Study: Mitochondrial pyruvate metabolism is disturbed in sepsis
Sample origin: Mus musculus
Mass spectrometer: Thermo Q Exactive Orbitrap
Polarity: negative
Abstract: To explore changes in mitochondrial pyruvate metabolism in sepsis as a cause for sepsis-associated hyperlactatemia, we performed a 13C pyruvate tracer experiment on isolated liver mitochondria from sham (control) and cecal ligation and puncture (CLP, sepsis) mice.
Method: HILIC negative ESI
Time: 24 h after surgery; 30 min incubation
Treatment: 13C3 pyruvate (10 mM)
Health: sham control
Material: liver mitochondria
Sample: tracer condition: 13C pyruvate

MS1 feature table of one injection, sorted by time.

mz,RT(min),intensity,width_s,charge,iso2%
88.988,14.74,9.9e6,36,-,-
151.071,14.74,3.6e6,17,-,-
156.066,14.74,9.3e5,51,-,-
312.995,14.74,6.4e5,17,-,-
148.060,14.75,6.2e5,16,-,-
181.040,14.78,8.5e5,10,-,-
170.991,14.82,6.0e5,39,-,-
141.017,14.83,1.5e7,6,-,-
147.020,14.83,7.5e5,802,-,-
441.052,14.83,5.0e5,20,-,-
442.046,14.84,1.4e6,21,1,-
145.050,14.85,3.8e6,61,-,-
116.025,14.86,5.0e5,21,-,-
163.034,14.87,4.8e6,12,-,-
118.041,14.88,5.4e6,23,-,-
440.048,14.88,3.1e6,20,-,-
363.095,14.88,2.8e6,18,-,-
217.966,14.88,1.3e6,23,-,-
90.995,14.88,6.9e5,9,-,-
180.041,14.89,6.8e6,24,-,-
203.026,14.89,5.5e6,23,-,-
280.969,14.89,2.7e6,22,1,-
183.049,14.89,1.6e6,23,-,-
89.015,14.89,8.7e5,28,-,-
71.014,14.89,8.0e5,168,-,-
117.033,14.89,6.1e5,23,-,-
293.021,14.89,5.8e5,18,-,-
385.077,14.92,5.6e5,13,-,-
200.129,14.94,1.8e6,84,-,-
97.029,14.96,1.8e6,33,-,-
175.097,14.99,9.0e6,5,-,-
147.030,14.99,1.4e6,7,-,-
184.985,14.99,7.8e5,20,-,-
275.016,15.01,8.7e5,16,-,-
116.928,15.02,1.3e7,15,-,-
224.056,15.03,1.9e6,34,1,-
111.081,15.04,8.3e6,47,1,-
155.071,15.05,1.4e7,47,1,-
175.097,15.05,1.1e7,3,-,-
205.035,15.06,1.5e6,26,1,-
176.101,15.08,1.0e6,44,-,-
402.993,15.09,6.2e5,21,-,-
164.092,15.11,7.3e5,23,-,-
145.087,15.12,1.1e7,13,-,-
130.944,15.13,8.8e6,20,-,-
147.030,15.13,1.6e6,9,-,-
177.040,15.17,1.2e6,48,-,-
145.087,15.18,9.0e6,10,-,-
175.097,15.19,1.0e7,14,-,-
185.009,15.20,9.5e5,19,-,-
379.069,15.21,4.9e5,22,-,-
142.020,15.22,8.6e5,152,-,-
99.006,15.22,4.9e5,133,-,-
159.066,15.24,1.7e6,69,-,-
300.180,15.26,1.0e6,59,-,-
147.030,15.27,1.7e6,8,-,-
240.160,15.27,8.0e5,61,1,-
116.928,15.28,1.5e7,17,-,-
208.134,15.28,2.6e6,102,-,-
223.019,15.30,8.3e5,144,-,-
186.113,15.31,1.5e6,106,-,-
244.154,15.31,5.6e5,127,-,-
592.319,15.31,4.9e5,21,1,-
200.092,15.32,2.9e6,41,-,-
140.035,15.33,6.3e5,36,-,-
165.019,15.37,4.9e5,28,-,-
243.134,15.38,6.3e5,22,-,-
130.944,15.39,1.1e7,18,-,-
302.159,15.39,6.0e5,65,-,-
151.040,15.39,6.0e5,889,-,-
145.087,15.40,1.0e7,9,1,-
130.944,15.49,1.1e7,8,-,-
145.087,15.49,1.0e7,8,-,-
143.035,15.49,7.7e6,10,-,-
125.061,15.49,2.9e6,38,1,-
170.118,15.49,2.6e6,123,-,-
127.076,15.49,2.1e6,114,-,-
147.030,15.49,1.6e6,9,-,-
254.059,15.49,9.7e5,24,-,-
136.077,15.49,6.8e5,135,-,-
228.123,15.50,2.7e6,35,1,-
219.050,15.50,6.5e5,60,-,-
272.113,15.53,1.6e6,37,-,-
185.081,15.54,7.3e5,175,-,-
280.157,15.57,1.8e6,30,-,-
664.116,15.57,8.6e5,21,-,-
572.080,15.59,6.1e5,24,-,-
147.030,15.61,1.3e6,3,-,-
141.017,15.62,1.4e7,5,-,-
130.944,15.62,1.1e7,3,-,-
144.038,15.62,5.4e5,31,-,-
130.944,15.66,1.1e7,2,-,-
90.019,15.66,9.0e6,5,-,-
143.035,15.66,8.0e6,11,-,-
99.045,15.67,2.0e6,35,1,-
130.944,15.69,1.1e7,3,-,-
147.030,15.69,1.3e6,6,-,-
141.017,15.71,1.4e7,5,-,-
130.944,15.74,1.1e7,3,-,-
116.928,15.78,1.5e7,3,-,-
141.017,15.78,1.2e7,3,-,-
90.019,15.78,8.7e6,50,-,-
121.029,15.78,4.1e6,62,1,-
286.237,15.79,6.1e5,59,-,-
226.071,15.80,2.2e6,33,1,-
147.030,15.80,1.2e6,6,-,-
130.944,15.81,1.1e7,6,-,-
263.139,15.82,1.1e6,24,-,-
173.009,15.89,3.7e6,26,-,-
99.081,15.90,8.4e5,57,-,-
130.944,15.92,1.1e7,5,-,-
426.020,15.92,3.3e6,23,1,-
147.030,15.92,1.2e6,16,-,-
101.061,15.95,9.8e5,60,-,-
305.043,15.97,8.5e5,28,1,-
130.944,16.00,1.1e7,8,-,-
742.066,16.07,8.0e5,18,-,-
116.928,16.09,1.5e7,3,-,-
157.087,16.11,9.0e6,6,-,-
147.030,16.17,1.2e6,7,-,-
130.944,16.18,1.1e7,7,-,-
159.102,16.20,1.1e7,8,-,-
157.087,16.23,1.2e7,16,-,-
298.068,16.23,2.6e6,20,1,-
155.071,16.25,1.5e7,7,-,-
131.071,16.27,1.8e6,55,-,-
172.098,16.28,7.9e6,42,1,-
300.107,16.28,4.9e5,39,-,-
130.944,16.29,1.2e7,7,1,1
154.087,16.29,2.0e6,98,-,-
147.030,16.29,1.3e6,8,-,-
241.105,16.38,5.8e5,44,-,-
147.030,16.39,1.0e6,3,-,-
157.087,16.44,1.5e7,4,-,-
270.133,16.44,2.7e6,59,-,-
130.944,16.45,1.1e7,5,-,-
258.133,16.49,1.8e6,45,-,-
239.089,16.49,4.8e5,39,-,-
193.026,16.50,1.6e6,3,-,-
175.061,16.51,1.0e7,28,1,-
198.113,16.51,1.5e6,78,-,-
141.017,16.54,1.1e7,9,-,-
147.030,16.54,1.2e6,11,-,-
195.033,16.55,2.6e6,4,-,-
115.040,16.57,5.4e6,50,-,-
288.180,16.57,3.1e6,96,-,-
196.036,16.57,2.8e6,5,-,-
369.274,16.57,4.8e5,39,-,-
130.944,16.59,1.1e7,3,-,-
289.183,16.61,4.8e5,92,-,-
197.039,16.62,5.4e6,20,-,-
194.029,16.62,2.2e6,20,-,-
111.009,16.62,1.4e6,45,1,17
191.019,16.63,1.4e7,31,1,-
193.026,16.63,5.1e6,20,-,-
195.033,16.63,4.5e6,11,-,-
196.036,16.63,3.9e6,17,-,-
158.090,16.65,1.6e6,60,-,-
129.056,16.68,4.2e6,9,-,-
130.944,16.70,1.1e7,6,-,-
226.071,16.73,4.6e5,31,-,-
147.030,16.77,1.2e6,10,-,-
125.024,16.77,9.0e5,68,-,-
159.030,16.79,1.0e7,36,1,1
115.040,16.79,5.9e6,65,-,-
160.106,16.79,3.5e6,45,-,-
195.033,16.79,3.0e6,12,-,-
224.128,16.79,2.6e6,50,-,-
97.029,16.79,1.1e6,41,-,-
147.030,16.79,1.2e6,4,-,-
147.030,16.90,1.1e6,5,-,-
284.112,16.90,8.1e5,41,-,-
130.944,16.95,1.1e7,4,-,-
130.944,17.00,1.2e7,3,-,-
116.921,17.00,3.5e6,61,-,-
147.030,17.00,1.3e6,5,-,-
147.030,17.04,1.1e6,6,-,-
129.056,17.13,1.1e7,4,-,-
147.030,17.15,1.1e6,4,-,-
130.944,17.16,1.1e7,3,-,-
305.043,17.19,1.6e6,30,1,-
130.944,17.26,1.1e7,6,-,-
144.066,17.27,5.6e6,44,1,-
226.069,17.30,6.4e5,41,-,-
175.097,17.37,5.1e6,22,-,-
130.944,17.42,1.2e7,11,-,-
171.085,17.42,6.6e5,47,-,-
159.066,17.43,1.3e6,61,1,-
286.128,17.43,1.1e6,55,-,-
147.030,17.46,1.1e6,15,-,-
170.082,17.48,7.6e6,53,-,-
141.017,17.56,1.2e7,8,-,-
282.097,17.56,6.5e5,38,-,-
145.087,17.57,9.3e6,36,1,-
352.156,17.58,1.9e6,298,-,-
147.030,17.61,1.0e6,3,-,-
141.017,17.62,1.2e7,2,-,-
141.017,17.67,1.2e7,5,-,-
129.056,17.67,1.1e7,4,-,-
175.097,17.67,5.6e6,6,-,-
87.044,17.69,7.3e5,2,-,-
129.056,17.74,1.2e7,6,1,-
175.097,17.74,5.9e6,23,-,-
187.097,17.74,4.0e6,88,-,-
143.108,17.74,3.2e6,44,1,-
286.164,17.74,2.2e6,63,-,-
165.019,17.74,1.1e6,32,1,-
147.030,17.74,1.1e6,10,-,-
274.165,17.80,1.0e6,64,-,-
176.101,17.80,4.9e5,47,-,-
141.017,17.85,1.4e7,4,-,-
182.118,17.85,1.4e6,59,-,-
129.056,17.87,1.1e7,17,-,-
116.928,17.88,1.5e7,2,-,-
130.944,17.91,1.2e7,6,-,-
157.050,17.91,1.5e6,40,-,-
147.030,17.91,1.1e6,3,-,-
167.035,17.91,1.0e6,29,-,-
128.108,17.91,8.3e5,42,-,-
116.921,17.99,3.3e6,57,-,-
147.030,17.99,1.2e6,15,-,-
205.035,17.99,5.6e5,24,-,-
116.928,18.16,1.5e7,10,-,-
243.170,18.16,3.0e6,38,-,-
90.019,18.20,6.7e6,275,-,-
147.030,18.21,1.2e6,3,-,-
147.030,18.25,1.1e6,2,-,-
116.928,18.33,1.5e7,6,-,-
195.150,18.37,5.6e5,45,-,-
130.944,18.39,1.1e7,10,-,-
143.071,18.39,2.5e6,56,1,-
137.024,18.39,1.3e6,42,-,-
228.087,18.46,5.6e5,72,-,-
130.944,18.47,1.1e7,3,-,-
116.928,18.53,1.3e7,4,-,-
426.020,18.59,6.6e5,27,-,-
130.944,18.62,1.1e7,8,-,-
103.040,18.62,5.3e6,57,-,-
186.113,18.62,3.4e6,24,-,-
154.051,18.63,9.6e5,38,-,-
130.944,18.67,1.2e7,8,-,-
129.056,18.67,2.7e6,258,-,-
116.928,18.68,1.4e7,5,-,-
157.087,18.69,5.3e6,12,-,-
147.030,18.69,1.2e6,6,-,-
230.139,18.69,6.5e5,87,-,-
231.086,18.73,4.6e5,37,-,-
130.944,18.82,1.1e7,4,-,-
113.022,18.83,1.1e6,225,-,-
130.944,18.89,1.1e7,8,-,-
147.030,18.89,1.2e6,7,-,-
272.070,18.89,5.2e5,36,-,-
116.928,18.97,1.4e7,6,-,-
212.092,18.97,1.0e6,142,-,-
100.933,18.98,7.7e6,45,-,-
116.928,18.99,1.3e7,2,-,-
116.928,19.00,1.4e7,3,-,-
178.087,19.00,1.3e6,52,-,-
490.125,19.09,5.0e5,24,1,-
492.131,19.10,1.2e6,25,-,-
147.030,19.11,1.3e6,9,-,-
260.149,19.11,1.1e6,70,-,-
296.185,19.11,6.0e5,109,-,-
116.928,19.14,1.5e7,3,-,-
130.944,19.15,1.2e7,7,-,-
147.030,19.16,1.3e6,3,-,-
130.944,19.27,1.2e7,10,-,-
147.030,19.31,1.2e6,9,-,-
99.081,19.31,1.2e6,42,-,-
116.928,19.34,1.5e7,5,-,-
116.928,19.37,1.5e7,9,-,-
130.944,19.37,1.2e7,3,-,-
157.087,19.37,9.7e6,49,-,-
169.062,19.39,8.5e5,27,-,-
240.087,19.40,5.8e5,44,-,-
285.180,19.40,5.0e5,55,-,-
171.066,19.41,3.6e6,35,-,-
163.040,19.45,1.4e6,34,1,-
282.133,19.45,5.1e5,50,-,-
239.139,19.48,1.1e6,41,-,-
147.030,19.49,1.4e6,14,-,-
130.944,19.58,1.2e7,12,-,-
75.009,19.58,2.6e6,794,-,-
135.045,19.65,7.5e6,8,-,-
286.237,19.66,8.1e5,59,1,-
130.944,19.68,1.1e7,7,-,-
116.928,19.69,1.4e7,10,-,-
135.045,19.70,1.0e7,3,1,-
147.030,19.70,1.5e6,5,-,-
187.097,19.71,4.9e6,35,1,-
272.070,19.71,7.6e5,21,-,-
135.045,19.74,1.1e7,16,1,-
686.140,19.74,1.0e6,26,1,-
130.944,19.75,1.2e7,3,-,-
114.100,19.75,1.1e6,37,-,-
203.128,19.75,6.8e5,77,-,-
151.076,19.75,5.6e5,21,-,-
113.097,19.78,1.3e7,36,-,-
195.100,19.80,5.4e5,35,-,-
169.017,19.81,1.4e6,281,-,-
222.149,19.81,5.5e5,94,-,-
130.944,19.82,1.1e7,3,-,-
147.030,19.85,1.5e6,6,-,-
116.928,19.91,1.3e7,15,-,-
250.107,19.91,3.6e6,39,-,-
108.996,19.91,1.5e6,168,-,-
147.030,19.91,1.5e6,10,-,-
171.102,19.97,3.7e6,43,-,-
116.928,20.03,1.3e7,5,-,-
130.944,20.04,1.2e7,8,-,-
251.111,20.04,5.1e5,39,-,-
141.017,20.07,1.5e7,10,-,-
169.087,20.08,1.4e6,105,1,-
214.108,20.09,2.5e6,51,-,-
125.097,20.09,9.0e5,81,-,-
116.928,20.10,1.3e7,13,-,-
147.030,20.10,1.5e6,5,-,-
147.041,20.10,1.2e6,28,-,-
147.030,20.15,1.4e6,13,-,-
189.076,20.16,5.5e5,43,-,-
154.124,20.21,9.5e5,31,-,-
621.037,20.21,5.2e5,17,-,-
141.017,20.24,1.4e7,16,-,-
256.227,20.25,8.2e5,36,1,-
116.928,20.35,1.2e7,6,-,-
200.129,20.35,4.1e6,32,1,-
147.030,20.35,1.4e6,3,-,-
116.928,20.42,1.2e7,7,-,-
147.030,20.42,1.5e6,5,-,-
147.030,20.50,1.4e6,2,-,-
116.928,20.53,1.2e7,3,-,-
141.017,20.54,1.3e7,2,-,-
130.944,20.54,1.2e7,6,-,-
303.137,20.56,1.6e6,18,1,-
116.928,20.60,1.2e7,19,-,-
147.030,20.60,1.5e6,4,-,-
191.019,20.63,2.4e6,26,-,-
134.894,20.63,4.6e5,25,-,-
638.030,20.65,6.4e6,17,-,-
784.147,20.65,4.4e6,17,1,7
88.988,20.66,9.7e5,39,-,-
159.099,20.66,6.6e5,8,-,-
639.033,20.68,1.0e6,19,-,-
505.988,20.70,5.0e5,37,-,-
130.944,20.74,1.1e7,10,-,-
182.118,20.74,6.2e6,42,1,-
318.510,20.74,1.3e6,16,-,-
272.113,20.74,1.1e6,78,-,-
277.154,20.76,1.6e6,20,1,-
660.011,20.76,6.6e5,19,-,-
142.123,20.78,7.3e6,6,-,-
147.030,20.79,1.4e6,10,-,-
241.105,20.80,1.2e6,27,-,-
159.106,20.82,7.5e5,5,-,-
141.017,20.85,1.1e7,8,-,-
142.123,20.85,9.9e6,5,-,-
141.017,20.90,1.1e7,10,-,-
147.030,20.90,1.5e6,11,-,-
130.944,20.91,1.3e7,9,-,-
184.097,20.91,3.4e6,29,-,-
730.157,20.91,1.5e6,17,1,-
168.103,20.91,8.8e5,50,-,-
295.201,20.91,7.2e5,29,-,-
122.061,20.91,7.2e5,56,-,-
142.123,20.92,1.4e7,16,1,-
116.928,20.92,1.2e7,10,-,-
279.206,20.92,3.3e6,27,1,-
137.084,20.92,6.4e5,27,-,-
186.113,20.93,7.6e6,33,-,-
339.226,20.98,2.1e6,25,-,-
115.076,20.98,1.2e6,40,-,-
253.191,20.98,6.9e5,34,-,-
168.066,20.99,1.2e6,60,-,-
256.118,21.01,2.1e6,132,-,-
147.030,21.01,1.3e6,4,-,-
253.118,21.01,6.4e5,23,-,-
187.116,21.05,7.3e5,30,-,-
424.153,21.08,4.6e5,15,-,-
313.211,21.09,1.5e6,36,-,-
744.082,21.10,1.0e6,17,-,-
130.944,21.11,1.2e7,6,-,-
185.027,21.11,4.5e6,31,-,-
147.030,21.11,1.4e6,9,-,-
144.103,21.11,9.0e5,102,-,-
130.944,21.16,1.3e7,3,-,-
302.195,21.16,6.6e5,45,-,-
272.185,21.18,1.8e6,38,1,-
187.061,21.18,1.1e6,56,-,-
212.165,21.19,3.7e6,36,1,-
243.123,21.22,6.9e5,25,-,-
326.195,21.24,1.0e6,32,1,-
271.154,21.28,6.2e5,42,-,-
130.944,21.29,1.4e7,5,-,-
239.089,21.30,7.5e5,22,-,-
116.928,21.31,1.3e7,61,-,-
227.128,21.31,2.3e6,21,1,-
352.156,21.31,1.7e6,31,-,-
252.123,21.32,1.5e6,36,1,-
245.138,21.32,4.9e5,30,-,-
215.092,21.34,6.0e5,24,-,-
